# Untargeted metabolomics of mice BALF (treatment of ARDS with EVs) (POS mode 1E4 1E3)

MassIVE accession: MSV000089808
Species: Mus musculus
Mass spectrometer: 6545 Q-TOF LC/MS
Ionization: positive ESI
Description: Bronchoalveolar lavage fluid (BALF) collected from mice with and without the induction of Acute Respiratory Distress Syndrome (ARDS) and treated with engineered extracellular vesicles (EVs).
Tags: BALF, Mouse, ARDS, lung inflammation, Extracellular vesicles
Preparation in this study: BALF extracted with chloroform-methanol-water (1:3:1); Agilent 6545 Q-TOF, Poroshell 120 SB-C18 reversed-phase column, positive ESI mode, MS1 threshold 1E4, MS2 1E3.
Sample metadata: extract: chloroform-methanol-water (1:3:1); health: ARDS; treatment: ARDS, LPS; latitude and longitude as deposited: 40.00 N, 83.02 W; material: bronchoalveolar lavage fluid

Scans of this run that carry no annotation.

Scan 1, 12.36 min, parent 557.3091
strong (>30%): 557.3075
weak (<5%): 375.2041 412.0978 469.9129 522.8389 536.6617 549.9620 550.9640 551.3003

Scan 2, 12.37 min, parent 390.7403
strong (>30%): 390.7398
medium (5-30%): 102.0688 133.0846 177.1112 199.1265 243.1493 265.8304 309.1917 324.2014
weak (<5%): 280.1758

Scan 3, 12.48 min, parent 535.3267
strong (>30%): 535.3257
weak (<5%): 89.0572 133.0851 177.1132 221.1387 243.1486 265.1613 287.1748 397.2394 456.2802

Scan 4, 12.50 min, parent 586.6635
strong (>30%): 586.6667
weak (<5%): 58.0391 188.1031 221.1088 243.1402 310.0270 577.3535 580.3193 581.4202 585.1113

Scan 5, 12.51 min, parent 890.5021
strong (>30%): 890.5035
weak (<5%): 888.8456

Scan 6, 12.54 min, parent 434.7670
strong (>30%): 434.7656
medium (5-30%): 221.1392
weak (<5%): 89.0604 133.0851 177.1126 243.1526 265.1655 309.1919 323.8679 353.2133

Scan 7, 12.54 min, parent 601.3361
strong (>30%): 601.3348
weak (<5%): 155.0693 243.1187 320.6763 321.1926 502.9257 505.5688 593.9590 595.3333 596.5140

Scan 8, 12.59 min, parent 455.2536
strong (>30%): 455.2568
medium (5-30%): 221.1390 451.2563
weak (<5%): 263.1376 309.1934 450.0335 450.2830 451.3105 451.5121 451.7513

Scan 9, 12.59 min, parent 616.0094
strong (>30%): 616.0104
weak (<5%): 232.1253 243.1236 589.3239 595.3504 600.6528 601.3215 609.3466 610.0162 612.4845

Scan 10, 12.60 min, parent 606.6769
strong (>30%): 606.6771
weak (<5%): 133.0869 175.0819 276.1512 504.6518 577.3207 578.3152 586.6798 587.0071 587.3405

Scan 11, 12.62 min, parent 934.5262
strong (>30%): 934.5297
weak (<5%): 932.9056

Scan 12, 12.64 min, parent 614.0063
strong (>30%): 614.0056
weak (<5%): 260.1816 490.9643 546.8790 593.3377 594.0215 594.3559 604.0339 608.9783 609.0154

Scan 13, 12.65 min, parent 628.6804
strong (>30%): 628.6811
weak (<5%): 133.0840 176.0956 210.1138 608.7029 609.0219 609.1118 609.3670 625.4119 626.5166

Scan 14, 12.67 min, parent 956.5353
strong (>30%): 956.5410
weak (<5%): 911.6320 927.3076 929.6025 946.5099 951.1880 954.9940

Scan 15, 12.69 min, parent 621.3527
strong (>30%): 621.3528
weak (<5%): 89.0619 219.1162 221.1393 322.1720 592.3547 601.3696 601.6961 610.2191 616.0342

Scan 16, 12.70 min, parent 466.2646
strong (>30%): 466.2659
medium (5-30%): 462.2708
weak (<5%): 177.1113 199.1261 221.1370 263.1389 321.8441 461.2742 461.5392 461.7892

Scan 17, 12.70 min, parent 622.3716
strong (>30%): 622.3716
medium (5-30%): 89.0598 133.0848 243.1485
weak (<5%): 232.1299 602.0200 616.0255 616.3543 617.3687 617.4571

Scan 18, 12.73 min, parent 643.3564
strong (>30%): 643.3574
weak (<5%): 89.0582 563.8263 624.3569 632.3664 636.6782 636.9694 638.3704 638.7062 639.7263

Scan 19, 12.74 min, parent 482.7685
strong (>30%): 482.7695
medium (5-30%): 478.7923 479.0451
weak (<5%): 166.0927 309.1923 367.2805 467.7809 468.0333 470.5020 478.0193

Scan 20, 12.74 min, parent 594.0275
strong (>30%): 594.0278
weak (<5%): 117.0904 177.1106 221.1386 243.1456 287.6898 353.2155 419.2517 449.1004 585.2385

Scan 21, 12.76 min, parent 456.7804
strong (>30%): 456.7779
medium (5-30%): 177.1106 221.1382
weak (<5%): 124.0761 235.8155 265.1589 279.8439 309.8558 397.7511 436.7963

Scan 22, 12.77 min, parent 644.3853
strong (>30%): 644.3851
medium (5-30%): 232.1286
weak (<5%): 133.0827 144.0739 265.1674 317.7008 611.6178 623.6898 638.0276 638.3654

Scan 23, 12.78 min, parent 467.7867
strong (>30%): 467.7881
medium (5-30%): 177.1100 221.1377 243.1475 323.8662
weak (<5%): 133.0867 199.1250 279.8365 338.8753 375.7291

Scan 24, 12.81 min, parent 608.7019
strong (>30%): 608.7032
weak (<5%): 89.0595 177.1129 199.1257 243.1537 265.1643 353.2176 397.2370 485.2962 573.3455

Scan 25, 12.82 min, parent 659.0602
strong (>30%): 659.0555
weak (<5%): 133.0848 177.1142 188.1032 221.1172 250.8007 298.1675 629.3503 644.3919 653.0344

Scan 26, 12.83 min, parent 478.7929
strong (>30%): 478.7918
medium (5-30%): 221.1358 243.1537
weak (<5%): 124.0816 133.0865 177.1109 265.1630 353.8854 367.8922 441.2738

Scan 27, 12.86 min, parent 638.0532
strong (>30%): 638.0510
weak (<5%): 117.0927 133.0826 134.0867 177.1130 221.1418 244.8150 375.2262 438.8264 634.0142

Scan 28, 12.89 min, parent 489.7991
strong (>30%): 489.8010
medium (5-30%): 221.1381
weak (<5%): 146.0943 177.1107 199.1246 235.8122 243.1511 265.1689 324.1953 331.2005

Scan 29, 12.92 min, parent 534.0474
strong (>30%): 534.0470
medium (5-30%): 89.0595 111.0422 133.0833
weak (<5%): 133.0549 144.0761 155.0671 175.0541 210.1121 232.1301

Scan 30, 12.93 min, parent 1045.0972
strong (>30%): 1044.5953 1045.0981
weak (<5%): 1044.9241 1045.4648
